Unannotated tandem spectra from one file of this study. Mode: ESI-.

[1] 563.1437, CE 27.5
|m/z|相対強度|
|:-:|:-:|
|116.9286|100|
|115.9208|27|
|563.1433|21|
|99.9258|13|
|519.1531|5|

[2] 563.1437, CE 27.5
|m/z|相対強度|
|:-:|:-:|
|116.9286|100|
|115.9208|27|
|563.1433|21|
|99.9258|13|
|519.1531|5|

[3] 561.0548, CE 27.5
|m/z|相対強度|
|:-:|:-:|
|96.9601|100|

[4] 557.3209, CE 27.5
|m/z|相対強度|
|:-:|:-:|
|61.9883|100|

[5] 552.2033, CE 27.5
|m/z|相対強度|
|:-:|:-:|
|78.9590|100|
|552.2032|62|
|152.9958|53|
|196.8948|35|
|255.2330|22|
|115.9208|19|
|179.8921|18|
|516.1821|16|
|99.9258|15|
|141.9602|14|
|178.8843|12|
|409.2363|10|
|114.9493|9|
|180.9005|9|
|534.1931|8|
|235.9182|7|
|492.1580|7|
|116.9286|6|
|96.9696|5|
|205.9315|5|
|222.9347|5|
|475.1553|4|

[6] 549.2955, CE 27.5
|m/z|相対強度|
|:-:|:-:|
|96.9601|100|

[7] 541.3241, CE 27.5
|m/z|相対強度|
|:-:|:-:|
|88.9881|100|
|60.9931|14|

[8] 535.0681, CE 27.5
|m/z|相対強度|
|:-:|:-:|
|126.9051|100|
|85.0295|17|
|503.1673|8|
|129.0194|4|

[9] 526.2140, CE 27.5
|m/z|相対強度|
|:-:|:-:|
|61.9883|100|
|87.0452|35|
|59.0138|12|

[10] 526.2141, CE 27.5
|m/z|相対強度|
|:-:|:-:|
|61.9883|100|
|463.0879|9|
|300.0274|7|

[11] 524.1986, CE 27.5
|m/z|相対強度|
|:-:|:-:|
|61.9883|100|

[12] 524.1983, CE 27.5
|m/z|相対強度|
|:-:|:-:|
|61.9883|100|
|59.0138|18|
|343.1758|9|

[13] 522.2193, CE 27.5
|m/z|相対強度|
|:-:|:-:|
|61.9883|100|

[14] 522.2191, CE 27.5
|m/z|相対強度|
|:-:|:-:|
|61.9883|100|

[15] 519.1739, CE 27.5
|m/z|相対強度|
|:-:|:-:|
|96.9601|100|
|96.9696|39|
|78.9591|21|
|438.0875|10|
|59.0138|8|
|284.0322|8|
|255.0303|6|
|61.9883|5|

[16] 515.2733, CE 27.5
|m/z|相対強度|
|:-:|:-:|
|255.2330|100|
|452.2783|58|
|61.9883|16|
|78.9591|15|
|196.0376|7|
|140.0121|5|
|256.2362|5|

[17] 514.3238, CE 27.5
|m/z|相対強度|
|:-:|:-:|
|61.9883|100|

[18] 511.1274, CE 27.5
|m/z|相対強度|
|:-:|:-:|
|115.9208|100|
|116.9286|13|
|99.9258|12|

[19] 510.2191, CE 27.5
|m/z|相対強度|
|:-:|:-:|
|61.9883|100|

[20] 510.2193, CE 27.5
|m/z|相対強度|
|:-:|:-:|
|61.9883|100|

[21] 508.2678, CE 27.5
|m/z|相対強度|
|:-:|:-:|
|508.2681|100|
|311.2226|69|
|293.2123|62|
|78.9591|41|
|196.0378|14|
|140.0119|12|
|61.9883|11|
|59.0136|6|
|249.2227|6|
|152.9958|5|
|214.0484|4|
|294.2156|4|
|163.1124|3|
|312.2274|3|

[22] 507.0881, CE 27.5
|m/z|相対強度|
|:-:|:-:|
|126.9051|100|

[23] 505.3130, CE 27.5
|m/z|相対強度|
|:-:|:-:|
|61.9883|100|
|442.3172|17|

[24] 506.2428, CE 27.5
|m/z|相対強度|
|:-:|:-:|
|61.9883|100|
|71.1423|9|
|66.7195|5|
|74.8277|5|
|175.5068|5|
|195.5391|4|
|55.4038|4|
|72.3217|4|
|91.6494|4|

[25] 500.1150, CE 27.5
|m/z|相対強度|
|:-:|:-:|
|61.9883|100|

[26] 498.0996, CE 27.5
|m/z|相対強度|
|:-:|:-:|
|61.9883|100|

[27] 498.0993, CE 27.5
|m/z|相対強度|
|:-:|:-:|
|61.9883|100|

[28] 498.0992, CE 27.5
|m/z|相対強度|
|:-:|:-:|
|61.9883|100|

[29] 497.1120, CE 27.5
|m/z|相対強度|
|:-:|:-:|
|115.9208|100|
|99.9258|47|
|389.1060|41|
|116.9286|35|
|59.0138|14|
|403.0852|8|
|61.9883|6|
|421.0959|6|
|100.9336|6|

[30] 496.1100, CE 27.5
|m/z|相対強度|
|:-:|:-:|
|61.9883|100|
|333.9886|6|

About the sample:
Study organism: Begonia cucullata
Acquired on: Q Exactive
Data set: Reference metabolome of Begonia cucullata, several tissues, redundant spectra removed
